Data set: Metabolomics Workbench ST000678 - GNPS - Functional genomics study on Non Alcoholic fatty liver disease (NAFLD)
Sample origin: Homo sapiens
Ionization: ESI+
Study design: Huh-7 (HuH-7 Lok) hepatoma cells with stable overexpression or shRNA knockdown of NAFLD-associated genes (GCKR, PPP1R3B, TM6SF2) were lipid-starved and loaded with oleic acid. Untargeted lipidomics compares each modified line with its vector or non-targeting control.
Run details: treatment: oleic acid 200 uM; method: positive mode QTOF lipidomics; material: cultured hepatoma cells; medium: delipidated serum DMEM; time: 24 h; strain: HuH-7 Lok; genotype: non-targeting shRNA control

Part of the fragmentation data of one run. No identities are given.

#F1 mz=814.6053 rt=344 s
756.5527:100 814.5997:39 184.0730:12 629.5414:2 631.4747:1 625.5067:1

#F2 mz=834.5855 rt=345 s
834.5822:100 649.5172:17 184.0723:13 676.4515:5 675.4745:4 563.3561:3 647.4470:3 704.4885:2 576.3680:1 692.4537:1 703.5807:1 660.4700:1 674.4410:1 604.3951:1 222.0872:1 788.5923:1 632.4366:1

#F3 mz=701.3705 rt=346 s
560.4769:100 184.0729:78 559.4758:7 683.5417:6 519.5029:6 185.0810:6

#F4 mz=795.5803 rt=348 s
795.5722:100 340.2928:31 778.5574:25 341.2931:23 339.2922:17 184.0733:10 342.3047:8 760.5331:5 708.5434:5 339.2779:4 606.5473:3 608.3850:2 736.4158:2 185.0771:2 606.5696:1 758.5339:1 742.4991:1 654.5119:1

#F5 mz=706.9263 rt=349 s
184.0736:100 185.0767:8 186.0783:5 125.0000:4 86.0980:2 704.2902:2

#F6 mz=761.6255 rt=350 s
703.5724:100 184.0736:20 761.6196:19 576.5044:6 621.4835:1

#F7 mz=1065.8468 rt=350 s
703.5746:100 725.5563:59 1065.8381:52 184.0730:16 666.4808:10 704.5701:5 726.5571:5 706.5174:3 666.4591:3 705.5573:2 542.5016:2

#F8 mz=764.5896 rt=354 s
706.5370:100 184.0727:16 623.5016:16 579.5223:5

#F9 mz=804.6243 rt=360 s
804.6244:100 746.5658:97 621.4899:65 745.4817:49 184.0720:37 732.5563:25 745.5127:14 732.5303:12 717.6057:11 745.5605:8 615.5326:8 635.4924:7 146.9849:6 745.4365:5 505.3762:5 786.5636:4 734.5678:3 733.5965:3

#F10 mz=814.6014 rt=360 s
756.5540:100 629.5422:15 184.0742:12 673.5065:4 628.5407:3 673.5286:2 627.5311:2

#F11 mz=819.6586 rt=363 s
732.5508:100 184.0725:11 761.5829:7 819.6524:6 366.3081:3 365.3046:3 339.2872:3 802.5839:2 340.2888:2 734.5482:1 760.5688:1 784.5667:1

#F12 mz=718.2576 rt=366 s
184.0728:100 185.0758:16 700.5791:4 124.9999:2 549.4869:2 716.3029:1 86.0974:1

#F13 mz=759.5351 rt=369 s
184.0731:100 185.0755:40 757.1505:18 125.0001:9 184.9624:6 86.0978:4 576.5074:3 523.3594:3 495.3264:3 184.8553:2 505.3468:2 166.0632:2 494.3238:2 522.3542:2

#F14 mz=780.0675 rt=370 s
721.4811:100 597.4832:80 759.5660:73 758.5588:46 184.0734:35 760.5855:32 760.5506:29 591.5450:20 758.5948:19 721.5548:17 780.0636:14 575.4958:12 146.9822:10 575.5256:6 638.5359:6 761.5253:5 758.3659:5 185.0803:5

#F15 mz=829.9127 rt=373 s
184.0736:100 746.5704:93 771.5652:47 811.6329:13 647.5003:12 770.5695:11 809.6017:11 812.5857:8 811.5672:8 771.4539:8 86.0982:7 630.5340:7 771.4833:7 185.0790:4 124.9980:3 812.5497:3 808.5956:3 769.5615:3

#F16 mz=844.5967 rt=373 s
844.5856:100 339.2888:51 391.3203:46 827.5826:29 628.5356:22 184.0728:9 786.5983:5 809.5545:5 367.3189:5 761.5738:4 365.3018:3 784.5201:3 809.5880:3 791.5500:3 363.2878:3 791.5848:3 759.5733:3 655.5807:3

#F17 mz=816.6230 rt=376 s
758.5698:100 675.5255:27 184.0737:12 631.5605:7 674.5170:3 673.5135:2 630.5563:1

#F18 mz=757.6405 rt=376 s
184.0732:100 746.5660:20 185.0745:5 746.5388:4 585.4625:4 628.5176:4 125.0026:3 757.6417:3 86.0980:2 747.5634:2 616.5073:2 603.5222:2 756.1178:1 628.5540:1

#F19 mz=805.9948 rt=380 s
747.5685:100 184.0729:26 650.5179:20 623.5081:13 747.4948:13 649.5190:12 746.5652:9 784.5740:5 748.5814:4 651.5323:3 785.5735:3 748.6052:2 601.5117:2 185.0782:2 748.5617:2 651.4958:1 601.5894:1 146.9799:1

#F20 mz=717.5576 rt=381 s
576.5054:100 575.5023:13 184.0731:5 340.2916:1 574.6726:1 339.2880:1

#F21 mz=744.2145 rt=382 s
603.5165:100 184.0732:71 601.5108:42 602.5141:41 575.5002:36 313.2752:19 549.4897:8 185.0750:8 600.5047:7 315.2766:7 576.4991:6 314.2773:5 599.5033:3 316.2850:3 582.5383:2 726.5899:2 576.5257:2 547.4788:2

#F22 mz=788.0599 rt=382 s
184.0728:100 603.5339:42 185.0761:37 186.0770:29 187.0813:5 124.9994:3 773.5825:3 647.4965:3

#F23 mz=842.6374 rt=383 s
784.5849:100 842.6330:24 184.0734:11 657.5727:1

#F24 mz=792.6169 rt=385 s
651.5239:100 650.5183:14 734.5644:13 649.5142:10 184.0724:4

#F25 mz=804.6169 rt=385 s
746.5671:100 184.0731:15 649.5142:13 663.5333:6 761.4406:3 761.4821:1 619.5497:1 625.5488:1 576.5090:1

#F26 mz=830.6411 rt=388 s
772.5753:100 184.0733:11 771.4904:2 747.5649:2 647.4941:2 602.5183:1 743.5292:1

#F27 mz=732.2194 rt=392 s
184.0730:100 593.3807:37 431.1480:10 185.0771:9 591.5185:4 125.0004:2 591.5384:2 714.5970:1 86.0979:1

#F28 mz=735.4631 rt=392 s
184.0731:100 185.0756:45 733.2254:13 125.0003:8 497.3403:4 86.0980:4 496.3394:3 479.3318:3 552.5040:2 478.3285:2 166.0632:2 184.9630:2

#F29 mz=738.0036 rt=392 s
184.0728:100 185.0766:40 186.0765:32 187.0792:5 124.9992:4 735.5858:3 735.5549:3

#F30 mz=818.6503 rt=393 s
760.5827:100 677.5402:25 184.0727:13 676.5369:2 629.5447:2 735.5604:1

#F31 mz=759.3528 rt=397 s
184.0727:100 185.0758:15 124.9992:3

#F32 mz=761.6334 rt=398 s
184.0717:100 185.0739:41 759.1576:25 124.9992:11 184.8559:8 184.9614:6 497.3398:5 86.0969:5 578.5196:3 496.3373:3 505.3445:3 523.3557:2 166.0622:2 479.3286:2

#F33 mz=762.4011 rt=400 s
184.0725:100 185.0753:52 186.0771:27 760.1556:11 124.9995:6 86.0972:2

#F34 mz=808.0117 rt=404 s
787.6063:100 786.5997:65 749.5063:58 788.6115:51 184.0724:39 625.5156:39 603.5302:9 146.9797:5 185.0774:4 603.5511:4 652.5289:3 467.2650:2 805.9935:2 125.0018:2 504.3333:2 265.2542:1 186.0769:1

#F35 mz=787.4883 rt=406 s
184.0726:100 185.0749:39 785.0919:26 124.9999:11 523.3586:7 184.9612:6 184.8567:6 522.3557:5 86.0976:5 505.3487:4 604.5363:4 504.3438:3

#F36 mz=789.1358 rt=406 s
184.0732:100 185.0763:33 186.0773:16 774.6017:5 786.6018:5 124.9995:4 786.0938:2 86.0974:2 787.0903:1

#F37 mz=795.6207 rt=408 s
654.5473:100 787.6046:19 786.5981:19 653.5435:14 652.5369:11 184.0739:7 651.5403:1

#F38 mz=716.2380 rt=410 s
575.5017:100 184.0728:5 601.5361:3 339.2928:3 109.1015:1

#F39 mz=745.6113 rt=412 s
604.5366:100 603.5334:34 606.1505:4 265.2529:4 266.2561:3 602.6115:3 340.2929:3 308.2953:3 309.2986:2 339.2897:2 743.1760:2 184.0735:2 605.5615:2 606.5169:2 605.9534:2 481.3100:1 247.2417:1 463.3012:1

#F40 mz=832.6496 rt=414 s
774.6008:100 832.6543:23 184.0732:11 604.5355:8 745.5574:7 744.5656:2 603.5297:2

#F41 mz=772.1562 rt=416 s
630.5419:100 631.5441:89 629.5388:44 184.0732:23 628.5385:20 603.5374:17 577.5160:9 342.3098:7 343.3123:7 341.3057:4 606.5558:2 627.5278:2 631.6112:2 344.3072:1 604.5238:1

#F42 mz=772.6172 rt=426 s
631.5562:100 630.5530:16 629.5480:11 184.0725:11

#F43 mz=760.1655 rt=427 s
184.0734:100 619.5553:40 618.5510:23 617.5483:5 185.0759:5 124.9990:2

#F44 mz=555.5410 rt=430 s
537.5349:100 265.2724:28 266.2748:19 264.2701:12 267.2787:9 519.5262:9 253.2739:5 535.5212:5 536.5289:4 284.2877:3 283.2837:2 507.5297:2 285.2841:2 517.5096:2 254.2752:2 252.2666:2 249.2540:1 537.4656:1

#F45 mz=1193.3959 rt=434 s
788.6182:100 810.5944:98 1193.4006:73 814.6309:31 789.6108:13 184.0728:10 811.6057:10 751.5427:7 814.6700:5 815.6212:5 776.6232:4 751.5098:4 789.6404:4 815.6436:3 751.4976:3 816.6785:2 811.5624:2 784.5869:2

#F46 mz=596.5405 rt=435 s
561.4885:100 311.2579:40 325.2737:38 339.2887:23 297.2426:19 299.2585:11 579.4973:10 337.2744:6 365.3025:1 271.2264:1 251.2346:1 327.2888:1 121.1021:1

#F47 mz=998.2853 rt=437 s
998.2899:100 355.0687:16 371.1014:16 429.0887:12 445.1202:11 963.2542:8 341.0184:6 503.1051:6 281.0516:5 519.1374:2 266.9997:2 963.2968:2 297.0810:1 415.0378:1 223.0633:1 221.0846:1 579.5282:1 577.1215:1

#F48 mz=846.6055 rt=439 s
788.6147:100 846.6083:85 705.5800:46 184.0729:12 419.3496:2 786.5129:2 661.6021:1

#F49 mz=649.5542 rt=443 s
649.5476:100 59.0627:19 572.4824:10 548.5411:8 437.3981:6 325.2228:5 549.5034:4 464.4290:3 351.2556:2 290.2555:2 167.1078:2 339.2890:1 530.5314:1 379.2844:1 285.2480:1

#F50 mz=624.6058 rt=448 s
624.5996:100 353.2692:100 589.5112:67 381.3015:51 547.4731:51 325.2376:38 607.5161:23 326.2773:13 59.0637:12 340.2992:11 339.2873:10 325.2679:9 341.2965:8 327.2821:8 606.5798:7 237.2213:7 311.2632:6 338.2795:6

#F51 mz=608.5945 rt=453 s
339.2890:100 573.4877:69 496.2717:19 309.2455:18 552.3292:16 591.4963:11 313.2744:8 495.2628:7 440.2079:7 341.3045:6 285.2457:6 311.2581:4 439.1941:3 551.3252:3 337.2744:2 265.2563:2 352.3243:2 590.5553:2

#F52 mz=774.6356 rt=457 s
774.6293:100 184.0725:17 633.5724:13 632.5705:1 631.5648:1

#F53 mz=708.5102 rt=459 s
708.5112:100 663.4524:54 607.3891:29 551.3348:15 495.2687:15 383.1366:3 567.5647:2 495.2996:2 691.5381:2 439.2072:2 538.3300:1

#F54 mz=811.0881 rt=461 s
751.5802:100 627.5897:59 184.0730:55 752.5756:39 669.5778:30 670.5817:27 630.6135:25 648.6270:24 649.6364:11 670.6125:11 627.5241:10 750.5692:9 628.5853:9 628.5358:7 185.0716:6 626.5016:5 383.3410:4 631.6326:4

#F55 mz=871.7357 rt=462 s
813.6830:100 871.7297:20 184.0730:12 686.6146:1

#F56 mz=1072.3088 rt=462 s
1072.3054:100 355.0695:15 371.1011:13 1037.2656:11 445.1195:10 429.0859:9 503.1064:5 341.0174:4 281.0519:4 519.1426:2 577.1261:2 266.9997:1 297.0847:1 223.0627:1 221.0840:1 415.0347:1 799.1963:1 1021.2327:1

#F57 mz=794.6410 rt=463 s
794.6379:100 184.0723:12 653.5567:6 132.1389:3 653.5313:2 639.5673:2 639.5909:1 611.6228:1 735.5328:1 653.6310:1 792.0999:1 86.0982:1 124.9968:1 735.5923:1 494.3893:1 652.5200:1 631.5705:1 777.6374:1

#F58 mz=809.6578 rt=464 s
809.6588:100 750.5756:13 629.6033:11 626.5810:6 647.6143:3 264.2684:3 628.6015:2 631.6252:2 265.2712:2 617.6066:1 510.3869:1 774.6376:1 604.5364:1

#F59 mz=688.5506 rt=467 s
671.5344:100 653.5495:31 340.2919:26 149.0235:20 339.2935:14 393.3807:12 365.3076:10 366.3023:9 341.2933:8 389.2843:6 313.2813:6 367.3068:6 265.2466:6 314.2733:5 279.1668:5 363.2747:5 269.2251:4 393.3496:4

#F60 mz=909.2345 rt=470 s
909.2417:100 371.1027:10 355.0674:9 356.0738:9 372.1032:8 446.1181:7 445.1215:6 430.0916:5 281.0499:4 429.0894:3 786.1383:3 849.6826:3 341.0213:3 520.1316:2 629.5086:2 342.0248:2 631.5073:2 298.0840:2
